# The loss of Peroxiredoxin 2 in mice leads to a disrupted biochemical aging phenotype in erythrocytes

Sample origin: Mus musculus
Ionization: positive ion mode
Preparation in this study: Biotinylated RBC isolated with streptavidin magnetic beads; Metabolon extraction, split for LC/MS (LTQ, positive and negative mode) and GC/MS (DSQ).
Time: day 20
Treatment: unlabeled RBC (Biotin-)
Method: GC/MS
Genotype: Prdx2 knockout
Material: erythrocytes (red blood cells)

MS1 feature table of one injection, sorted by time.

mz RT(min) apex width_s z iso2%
72.4 15.93 2.5e5 2 - -
429.1 15.93 1.7e5 8 - -
219.8 15.93 6.6e4 2 - -
57.1 15.94 9.7e4 2 - -
178.1 15.94 6.8e4 1 - -
146.4 15.94 1.5e5 3 - -
430.1 15.95 1.1e5 2 1 -
210.2 15.95 6.5e4 2 - -
222.3 15.96 7.0e4 1 - -
206.1 15.96 2.6e5 2 - -
415.1 15.96 1.3e5 2 - -
162.8 15.96 8.6e4 2 - -
119.0 15.97 8.8e4 8 - -
132.1 15.97 7.1e4 5 - -
205.5 15.97 2.0e5 4 - -
327.2 15.97 1.1e5 1 - -
401.0 15.97 8.8e4 2 - -
297.2 15.98 6.7e4 2 - -
206.1 15.98 2.4e5 4 - -
220.4 15.99 7.5e4 2 - -
55.2 15.99 6.7e4 2 - -
205.2 15.99 1.6e5 6 - -
96.7 15.99 1.4e5 1 - -
430.1 15.99 9.6e4 1 - -
329.0 15.99 8.6e4 3 - -
267.8 16.00 7.1e4 1 - -
356.8 16.00 6.7e4 1 - -
192.8 16.00 2.3e5 2 - -
72.2 16.00 1.8e5 3 - -
190.3 16.01 1.1e5 2 - -
59.1 16.01 1.0e5 1 - -
203.9 16.01 7.2e4 6 - -
268.2 16.01 6.9e4 3 - -
194.2 16.01 6.9e4 2 - -
203.3 16.01 7.4e4 2 - -
95.3 16.02 1.1e5 1 - -
134.1 16.02 6.7e4 6 - -
324.6 16.02 9.9e4 1 - -
191.9 16.02 8.8e4 1 - -
339.0 16.02 6.5e4 4 - -
280.1 16.03 1.2e5 6 - -
77.0 16.03 6.4e4 3 - -
72.4 16.03 2.5e5 2 - -
401.1 16.03 7.4e4 4 - -
249.1 16.03 9.4e4 3 - -
344.1 16.03 6.5e4 1 - -
399.0 16.03 6.5e4 1 - -
179.1 16.03 6.4e4 1 - -
133.0 16.04 2.8e5 13 - -
343.2 16.04 1.3e5 1 - -
222.3 16.04 8.7e4 3 - -
210.2 16.05 8.7e4 3 - -
103.1 16.05 6.5e4 2 - -
205.4 16.06 1.4e5 3 - -
176.4 16.06 7.0e4 2 - -
283.3 16.07 1.4e5 2 - -
265.1 16.07 1.1e5 2 - -
328.0 16.07 9.3e4 1 - -
204.5 16.08 1.5e5 1 - -
253.1 16.08 8.2e4 2 - -
189.9 16.08 7.5e4 2 - -
278.9 16.08 6.4e4 3 - -
251.0 16.08 1.0e5 4 - -
340.3 16.09 9.7e4 3 - -
96.8 16.09 7.9e4 2 - -
284.2 16.09 7.0e4 2 - -
179.1 16.09 6.7e4 4 - -
339.3 16.09 7.2e4 1 - -
135.0 16.10 1.3e5 4 - -
205.7 16.10 1.8e5 4 - -
326.2 16.10 1.2e5 4 - -
132.3 16.10 9.5e4 3 - -
280.1 16.11 1.4e5 2 - -
148.8 16.12 9.2e4 1 - -
145.7 16.12 8.1e4 1 - -
97.0 16.12 7.1e4 2 - -
95.6 16.12 9.6e4 1 - -
190.3 16.13 9.4e4 2 - -
72.2 16.13 2.0e5 3 - -
357.1 16.13 7.5e4 5 - -
356.2 16.13 7.2e4 4 - -
203.8 16.13 6.4e4 5 - -
146.2 16.14 8.7e4 2 - -
103.0 16.14 6.5e4 4 - -
325.0 16.14 1.8e5 23 - -
265.1 16.14 1.4e5 7 - -
96.7 16.14 1.2e5 2 - -
354.5 16.14 7.2e4 1 - -
163.0 16.15 8.9e4 4 - -
204.5 16.15 1.1e5 3 - -
55.2 16.15 6.5e4 3 - -
339.7 16.16 6.4e4 2 - -
95.0 16.17 9.4e4 2 - -
131.2 16.17 6.6e4 1 - -
205.2 16.17 1.4e5 5 - -
149.1 16.17 8.4e4 2 - -
430.2 16.17 8.4e4 3 - -
78.1 16.18 6.4e4 2 - -
131.0 16.18 8.0e4 2 - -
279.2 16.18 7.2e4 2 - -
